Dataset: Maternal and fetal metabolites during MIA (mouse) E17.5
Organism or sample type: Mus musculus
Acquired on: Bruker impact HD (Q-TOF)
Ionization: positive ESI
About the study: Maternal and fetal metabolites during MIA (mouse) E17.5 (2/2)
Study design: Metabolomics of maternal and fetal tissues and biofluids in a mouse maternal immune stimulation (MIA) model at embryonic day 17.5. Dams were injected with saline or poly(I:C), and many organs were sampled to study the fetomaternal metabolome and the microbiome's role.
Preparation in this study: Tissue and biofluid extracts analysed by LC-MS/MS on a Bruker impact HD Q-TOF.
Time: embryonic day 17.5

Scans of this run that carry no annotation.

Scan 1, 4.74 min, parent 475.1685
|idx|mass/charge|Intensity [%]|
|-----|-----|-----|
|1|110.068|5|
|2|136.075|9|
|3|145.056|6|
|4|148.060|6|
|5|168.090|6|
|6|170.051|7|
|7|190.025|5|
|8|210.089|7|
|9|212.097|9|
|10|212.129|7|
|11|217.127|5|
|12|224.108|9|
|13|225.099|19|
|14|226.115|9|
|15|240.119|7|
|16|256.094|13|
|17|257.102|6|
|18|283.111|6|
|19|284.083|14|
|20|285.120|10|
|21|299.139|81|
|22|300.143|26|
|23|301.133|9|
|24|302.103|25|
|25|313.129|6|
|26|337.274|6|
|27|374.027|6|
|28|415.154|13|
|29|442.512|6|
|30|454.857|7|
|31|455.558|6|
|32|457.086|9|
|33|457.147|6|
|34|469.509|5|
|35|473.173|9|
|36|475.173|100|

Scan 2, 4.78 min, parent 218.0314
|idx|mass/charge|Intensity [%]|
|-----|-----|-----|
|1|95.959|33|
|2|97.987|60|
|3|98.972|83|
|4|116.985|50|
|5|117.074|52|
|6|134.963|50|
|7|139.998|36|
|8|147.990|62|
|9|153.917|43|
|10|154.934|36|
|11|155.036|45|
|12|176.099|45|
|13|176.968|90|
|14|177.011|43|
|15|187.056|88|
|16|190.041|71|
|17|200.017|50|
|18|212.995|100|
|19|215.271|45|

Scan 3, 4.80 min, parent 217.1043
|idx|mass/charge|Intensity [%]|
|-----|-----|-----|
|1|98.973|25|
|2|132.955|15|
|3|142.954|7|
|4|154.966|10|
|5|156.911|8|
|6|158.990|12|
|7|161.995|7|
|8|169.013|12|
|9|173.981|18|
|10|174.961|21|
|11|175.021|11|
|12|192.973|12|
|13|193.021|10|
|14|194.975|8|
|15|205.063|11|
|16|208.979|11|
|17|217.105|100|

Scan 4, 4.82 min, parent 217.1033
|idx|mass/charge|Intensity [%]|
|-----|-----|-----|
|1|100.990|7|
|2|102.096|10|
|3|107.088|7|
|4|114.957|3|
|5|130.999|9|
|6|132.953|6|
|7|140.000|6|
|8|155.972|4|
|9|173.984|3|
|10|174.988|7|
|11|175.990|3|
|12|183.088|5|
|13|185.048|5|
|14|185.091|8|
|15|191.975|5|
|16|192.986|5|
|17|194.998|5|
|18|195.111|8|
|19|198.997|4|
|20|200.201|9|
|21|200.926|5|
|22|217.105|100|

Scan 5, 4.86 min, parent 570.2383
|idx|mass/charge|Intensity [%]|
|-----|-----|-----|
|1|86.095|6|
|2|87.048|3|
|3|126.054|3|
|4|170.097|3|
|5|182.131|3|
|6|187.074|3|
|7|193.947|3|
|8|207.063|3|
|9|256.114|3|
|10|286.153|3|
|11|348.183|4|
|12|401.237|4|
|13|411.252|3|
|14|444.124|3|
|15|446.230|3|
|16|465.995|4|
|17|472.839|3|
|18|477.483|3|
|19|484.208|3|
|20|492.268|3|
|21|498.210|3|
|22|499.200|3|
|23|511.176|3|
|24|516.204|5|
|25|530.311|3|
|26|534.231|4|
|27|548.604|3|
|28|552.230|5|
|29|553.234|6|
|30|554.274|6|
|31|564.265|3|
|32|565.474|3|
|33|568.247|4|
|34|568.288|4|
|35|568.496|3|
|36|570.240|100|

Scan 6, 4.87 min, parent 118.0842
|idx|mass/charge|Intensity [%]|
|-----|-----|-----|
|1|76.926|6|
|2|98.974|18|
|3|104.015|11|
|4|118.084|100|

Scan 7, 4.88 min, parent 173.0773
|idx|mass/charge|Intensity [%]|
|-----|-----|-----|
|1|111.984|12|
|2|113.937|10|
|3|129.992|4|
|4|131.928|24|
|5|132.001|9|
|6|132.963|13|
|7|143.967|14|
|8|149.002|24|
|9|149.932|8|
|10|149.962|6|
|11|150.012|25|
|12|155.969|9|
|13|167.953|12|
|14|173.075|100|

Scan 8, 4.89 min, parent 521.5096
|idx|mass/charge|Intensity [%]|
|-----|-----|-----|
|1|116.069|12|
|2|161.097|8|
|3|279.054|8|
|4|279.201|9|
|5|281.193|7|
|6|297.192|10|
|7|300.677|11|
|8|301.118|13|
|9|301.172|8|
|10|303.963|9|
|11|307.910|7|
|12|314.687|11|
|13|329.208|19|
|14|342.208|8|
|15|343.156|7|
|16|347.217|11|
|17|348.220|11|
|18|358.123|11|
|19|358.729|9|
|20|363.713|8|
|21|408.237|9|
|22|431.948|7|
|23|457.062|8|
|24|460.250|7|
|25|464.264|16|
|26|469.754|8|
|27|472.907|10|
|28|472.992|8|
|29|493.023|15|
|30|498.496|100|
|31|499.004|21|
|32|502.333|8|
|33|507.499|26|
|34|507.713|8|
|35|510.002|8|
|36|518.957|37|

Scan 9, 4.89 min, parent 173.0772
|idx|mass/charge|Intensity [%]|
|-----|-----|-----|
|1|84.959|12|
|2|86.094|12|
|3|105.072|8|
|4|121.006|18|
|5|125.961|10|
|6|129.071|10|
|7|130.992|9|
|8|131.928|16|
|9|132.004|15|
|10|133.926|10|
|11|149.059|12|
|12|149.938|13|
|13|154.094|12|
|14|155.977|15|
|15|158.059|12|
|16|159.956|10|
|17|161.083|10|
|18|168.972|7|
|19|173.078|100|

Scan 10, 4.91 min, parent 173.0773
|idx|mass/charge|Intensity [%]|
|-----|-----|-----|
|1|113.990|6|
|2|114.051|7|
|3|124.992|8|
|4|125.982|8|
|5|130.939|6|
|6|131.048|10|
|7|131.927|25|
|8|132.889|4|
|9|132.950|7|
|10|141.065|10|
|11|149.003|10|
|12|149.940|6|
|13|150.012|18|
|14|155.106|6|
|15|159.031|10|
|16|173.076|100|

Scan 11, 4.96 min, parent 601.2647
|idx|mass/charge|Intensity [%]|
|-----|-----|-----|
|1|84.079|7|
|2|86.095|7|
|3|120.082|14|
|4|129.103|29|
|5|171.113|7|
|6|177.105|8|
|7|221.127|50|
|8|222.134|14|
|9|225.103|8|
|10|226.116|7|
|11|227.114|9|
|12|249.121|15|
|13|255.113|32|
|14|271.146|8|
|15|272.844|6|
|16|285.123|24|
|17|297.124|8|
|18|299.137|27|
|19|300.136|16|
|20|301.116|40|
|21|301.153|24|
|22|302.117|7|
|23|331.162|9|
|24|411.156|8|
|25|475.172|7|
|26|476.182|10|
|27|477.179|16|
|28|503.268|7|
|29|510.500|8|
|30|535.275|6|
|31|535.544|7|
|32|536.024|7|
|33|597.809|6|
|34|598.060|22|
|35|598.294|7|
|36|601.264|100|

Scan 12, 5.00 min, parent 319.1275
|idx|mass/charge|Intensity [%]|
|-----|-----|-----|
|1|84.076|4|
|2|84.960|4|
|3|132.075|4|
|4|140.046|4|
|5|148.045|6|
|6|166.050|5|
|7|169.088|6|
|8|179.143|4|
|9|181.031|4|
|10|182.092|5|
|11|184.060|4|
|12|186.091|8|
|13|188.069|16|
|14|200.104|8|
|15|212.099|4|
|16|213.099|7|
|17|214.084|20|
|18|218.944|4|
|19|227.121|5|
|20|228.104|9|
|21|229.097|8|
|22|237.106|4|
|23|242.083|7|
|24|242.983|4|
|25|255.114|9|
|26|256.095|47|
|27|257.098|8|
|28|260.831|4|
|29|267.119|7|
|30|274.102|14|
|31|284.094|25|
|32|285.098|4|
|33|299.129|7|
|34|302.102|100|
|35|303.103|29|
|36|319.129|83|

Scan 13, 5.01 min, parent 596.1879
|idx|mass/charge|Intensity [%]|
|-----|-----|-----|
|1|84.040|2|
|2|86.094|6|
|3|120.082|4|
|4|129.100|4|
|5|130.088|2|
|6|212.106|2|
|7|221.128|3|
|8|222.133|3|
|9|226.122|3|
|10|239.118|3|
|11|241.131|15|
|12|242.140|5|
|13|249.121|4|
|14|281.122|2|
|15|282.133|2|
|16|283.144|3|
|17|288.088|2|
|18|293.086|2|
|19|299.137|11|
|20|300.142|3|
|21|457.160|4|
|22|463.276|2|
|23|475.171|100|
|24|476.173|20|
|25|519.621|2|
|26|534.509|2|
|27|535.525|4|
|28|554.231|2|
|29|557.321|2|
|30|568.613|2|
|31|575.206|3|
|32|578.177|2|
|33|583.733|2|
|34|590.328|2|
|35|592.708|2|
|36|596.185|11|

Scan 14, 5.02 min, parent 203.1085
|idx|mass/charge|Intensity [%]|
|-----|-----|-----|
|1|133.065|9|
|2|143.086|8|
|3|150.078|11|
|4|155.060|11|
|5|158.052|18|
|6|160.970|5|
|7|162.966|10|
|8|162.991|8|
|9|179.997|10|
|10|183.946|11|
|11|185.096|55|
|12|203.107|100|

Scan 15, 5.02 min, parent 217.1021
|idx|mass/charge|Intensity [%]|
|-----|-----|-----|
|1|83.087|11|
|2|133.927|7|
|3|134.924|10|
|4|140.991|10|
|5|149.978|11|
|6|152.146|10|
|7|163.109|10|
|8|174.978|7|
|9|175.034|5|
|10|176.023|6|
|11|177.007|10|
|12|181.144|10|
|13|187.001|10|
|14|192.006|8|
|15|192.968|5|
|16|192.998|9|
|17|198.154|8|
|18|199.148|9|
|19|217.104|100|

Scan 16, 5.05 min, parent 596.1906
|idx|mass/charge|Intensity [%]|
|-----|-----|-----|
|1|86.096|2|
|2|129.102|3|
|3|130.046|2|
|4|136.077|2|
|5|157.104|2|
|6|209.094|2|
|7|227.112|2|
|8|239.118|6|
|9|240.121|2|
|10|254.134|2|
|11|255.139|2|
|12|271.141|5|
|13|299.031|2|
|14|299.138|81|
|15|300.110|1|
|16|300.141|20|
|17|301.140|2|
|18|307.698|1|
|19|418.139|2|
|20|420.159|3|
|21|421.166|1|
|22|452.144|2|
|23|475.171|100|
|24|476.171|26|
|25|477.178|5|
|26|534.220|2|
|27|536.268|2|
|28|547.761|1|
|29|577.021|2|
|30|590.314|2|
|31|592.815|2|
|32|593.149|2|
|33|593.624|3|
|34|593.822|4|
|35|594.178|2|
|36|596.191|8|

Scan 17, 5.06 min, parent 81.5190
|idx|mass/charge|Intensity [%]|
|-----|-----|-----|
|1|79.018|100|

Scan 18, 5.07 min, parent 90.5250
|idx|mass/charge|Intensity [%]|
|-----|-----|-----|
|1|77.999|31|
|2|79.018|33|
|3|87.003|100|
|4|88.005|20|
|5|88.019|8|

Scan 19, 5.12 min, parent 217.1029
|idx|mass/charge|Intensity [%]|
|-----|-----|-----|
|1|79.021|10|
|2|98.975|16|
|3|132.971|6|
|4|133.964|6|
|5|134.959|6|
|6|140.991|6|
|7|149.980|5|
|8|155.978|7|
|9|156.977|9|
|10|161.990|10|
|11|165.045|9|
|12|170.984|11|
|13|174.986|7|
|14|177.001|8|
|15|191.973|6|
|16|192.975|4|
|17|195.016|5|
|18|199.111|3|
|19|212.997|5|
|20|217.103|100|

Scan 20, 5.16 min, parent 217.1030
|idx|mass/charge|Intensity [%]|
|-----|-----|-----|
|1|85.024|6|
|2|98.974|9|
|3|113.096|10|
|4|116.984|6|
|5|122.023|6|
|6|133.923|5|
|7|173.176|8|
|8|174.961|4|
|9|177.010|9|
|10|177.034|15|
|11|178.016|6|
|12|183.013|7|
|13|191.057|6|
|14|192.961|8|
|15|197.965|5|
|16|210.985|11|
|17|217.104|100|

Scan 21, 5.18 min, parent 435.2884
|idx|mass/charge|Intensity [%]|
|-----|-----|-----|
|1|122.027|17|
|2|123.028|5|
|3|130.045|14|
|4|146.024|6|
|5|164.037|9|
|6|168.092|5|
|7|177.020|6|
|8|195.076|6|
|9|212.068|5|
|10|236.232|8|
|11|239.119|12|
|12|240.128|6|
|13|250.102|7|
|14|254.243|11|
|15|255.247|12|
|16|256.249|7|
|17|261.099|6|
|18|265.065|6|
|19|283.903|5|
|20|295.210|11|
|21|299.139|5|
|22|301.966|6|
|23|312.104|6|
|24|312.232|15|
|25|321.251|6|
|26|331.138|7|
|27|345.113|6|
|28|373.117|6|
|29|376.149|6|
|30|399.274|6|
|31|400.069|8|
|32|412.764|7|
|33|413.738|6|
|34|417.279|43|
|35|418.825|6|
|36|435.285|100|

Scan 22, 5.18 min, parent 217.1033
|idx|mass/charge|Intensity [%]|
|-----|-----|-----|
|1|98.977|9|
|2|112.988|9|
|3|132.927|11|
|4|136.916|7|
|5|147.032|13|
|6|149.007|12|
|7|158.012|6|
|8|177.001|10|
|9|184.956|10|
|10|188.205|8|
|11|191.973|12|
|12|192.223|12|
|13|192.973|9|
|14|193.006|15|
|15|193.073|13|
|16|194.985|7|
|17|195.017|12|
|18|208.232|4|
|19|210.980|8|
|20|217.103|100|

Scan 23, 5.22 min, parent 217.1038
|idx|mass/charge|Intensity [%]|
|-----|-----|-----|
|1|119.052|9|
|2|126.967|11|
|3|129.063|6|
|4|132.955|9|
|5|133.925|12|
|6|139.998|20|
|7|142.952|5|
|8|150.006|9|
|9|155.093|10|
|10|155.113|5|
|11|176.946|12|
|12|176.972|7|
|13|192.972|8|
|14|193.032|5|
|15|195.954|7|
|16|205.003|5|
|17|209.026|6|
|18|217.102|100|

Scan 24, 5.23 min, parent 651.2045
|idx|mass/charge|Intensity [%]|
|-----|-----|-----|
|1|84.082|6|
|2|86.094|16|
|3|120.081|9|
|4|141.100|5|
|5|150.052|6|
|6|183.120|6|
|7|185.098|5|
|8|187.108|7|
|9|221.122|8|
|10|224.888|6|
|11|226.122|6|
|12|227.105|6|
|13|229.114|6|
|14|240.127|9|
|15|241.133|9|
|16|299.139|41|
|17|300.144|20|
|18|301.149|11|
|19|315.010|6|
|20|415.153|6|
|21|419.965|6|
|22|475.170|100|
|23|476.176|27|
|24|524.536|6|
|25|538.914|7|
|26|564.575|6|
|27|567.286|9|
|28|575.959|6|
|29|591.541|6|
|30|594.293|6|
|31|598.357|6|
|32|615.321|7|
|33|648.023|5|
|34|649.315|10|
|35|649.663|6|
|36|651.204|19|

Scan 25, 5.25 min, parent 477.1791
|idx|mass/charge|Intensity [%]|
|-----|-----|-----|
|1|82.066|1|
|2|162.016|2|
|3|169.070|1|
|4|182.073|2|
|5|198.093|1|
|6|198.109|2|
|7|198.906|1|
|8|211.122|2|
|9|212.132|3|
|10|213.091|1|
|11|225.095|4|
|12|239.116|2|
|13|240.127|2|
|14|254.115|2|
|15|257.132|2|
|16|258.126|1|
|17|271.142|3|
|18|272.107|1|
|19|272.147|2|
|20|285.121|3|
|21|293.185|1|
|22|299.078|2|
|23|299.138|100|
|24|300.141|26|
|25|301.139|2|
|26|302.155|1|
|27|321.116|1|
|28|334.952|1|
|29|337.266|1|
|30|359.401|1|
|31|377.723|1|
|32|427.052|1|
|33|456.234|1|
|34|475.049|1|
|35|475.170|19|
|36|475.674|1|

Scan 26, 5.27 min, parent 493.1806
|idx|mass/charge|Intensity [%]|
|-----|-----|-----|
|1|86.057|12|
|2|117.057|16|
|3|117.998|13|
|4|148.006|12|
|5|199.128|19|
|6|227.117|41|
|7|233.160|15|
|8|241.043|14|
|9|241.130|82|
|10|269.128|19|
|11|284.124|22|
|12|285.119|41|
|13|287.135|13|
|14|288.045|15|
|15|296.155|14|
|16|297.120|15|
|17|299.140|94|
|18|300.131|13|
|19|308.140|23|
|20|325.152|14|
|21|335.145|29|
|22|353.227|20|
|23|355.187|13|
|24|371.273|14|
|25|376.053|14|
|26|377.179|16|
|27|395.153|42|
|28|413.168|61|
|29|414.178|25|
|30|420.720|17|
|31|431.182|24|
|32|475.063|15|
|33|475.175|97|
|34|476.172|60|
|35|491.264|13|
|36|493.182|100|

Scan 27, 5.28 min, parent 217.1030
|idx|mass/charge|Intensity [%]|
|-----|-----|-----|
|1|84.077|11|
|2|97.051|9|
|3|98.972|6|
|4|116.975|7|
|5|129.992|13|
|6|132.958|8|
|7|133.927|7|
|8|133.974|5|
|9|136.885|8|
|10|139.998|8|
|11|146.998|12|
|12|164.035|14|
|13|174.991|7|
|14|194.953|6|
|15|198.956|10|
|16|204.982|8|
|17|215.096|6|
|18|217.105|100|

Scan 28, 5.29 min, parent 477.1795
|idx|mass/charge|Intensity [%]|
|-----|-----|-----|
|1|75.094|4|
|2|86.095|4|
|3|113.026|4|
|4|144.101|5|
|5|158.996|3|
|6|165.039|3|
|7|168.080|3|
|8|169.122|4|
|9|183.086|3|
|10|212.131|4|
|11|226.105|4|
|12|240.125|7|
|13|241.126|5|
|14|252.050|5|
|15|253.142|8|
|16|258.128|3|
|17|271.145|8|
|18|288.031|3|
|19|299.138|100|
|20|300.140|10|
|21|301.139|4|
|22|326.183|4|
|23|347.164|4|
|24|350.020|3|
|25|355.280|3|
|26|361.108|4|
|27|368.019|4|
|28|399.200|4|
|29|417.030|3|
|30|431.024|4|
|31|442.726|5|
|32|455.427|3|
|33|457.113|3|
|34|475.095|3|
|35|475.170|19|
|36|475.249|21|

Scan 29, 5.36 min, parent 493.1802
|idx|mass/charge|Intensity [%]|
|-----|-----|-----|
|1|104.049|14|
|2|172.080|15|
|3|180.080|13|
|4|197.102|15|
|5|197.132|19|
|6|225.100|22|
|7|227.115|21|
|8|234.112|13|
|9|268.123|19|
|10|269.123|16|
|11|286.132|17|
|12|287.135|32|
|13|299.138|100|
|14|300.138|20|
|15|301.152|20|
|16|307.142|29|
|17|308.144|23|
|18|319.103|13|
|19|335.140|19|
|20|336.129|15|
|21|336.160|14|
|22|353.112|14|
|23|353.147|22|
|24|395.159|86|
|25|396.160|15|
|26|408.182|20|
|27|413.171|82|
|28|429.247|14|
|29|431.172|25|
|30|454.733|24|
|31|455.282|21|
|32|455.707|14|
|33|462.170|14|
|34|473.155|21|
|35|475.143|19|
|36|493.178|71|

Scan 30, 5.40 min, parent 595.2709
|idx|mass/charge|Intensity [%]|
|-----|-----|-----|
|1|343.163|2|
|2|344.179|2|
|3|345.174|1|
|4|434.165|1|
|5|446.168|1|
|6|468.242|1|
|7|470.171|1|
|8|488.222|1|
|9|500.209|4|
|10|518.228|8|
|11|519.231|2|
|12|536.161|2|
|13|536.236|20|
|14|537.237|6|
|15|538.235|1|
|16|554.133|1|
|17|554.244|100|
|18|555.249|31|
|19|556.255|8|
|20|557.254|3|
|21|558.230|2|
|22|572.258|18|
|23|573.258|6|
|24|574.256|1|
|25|593.326|2|
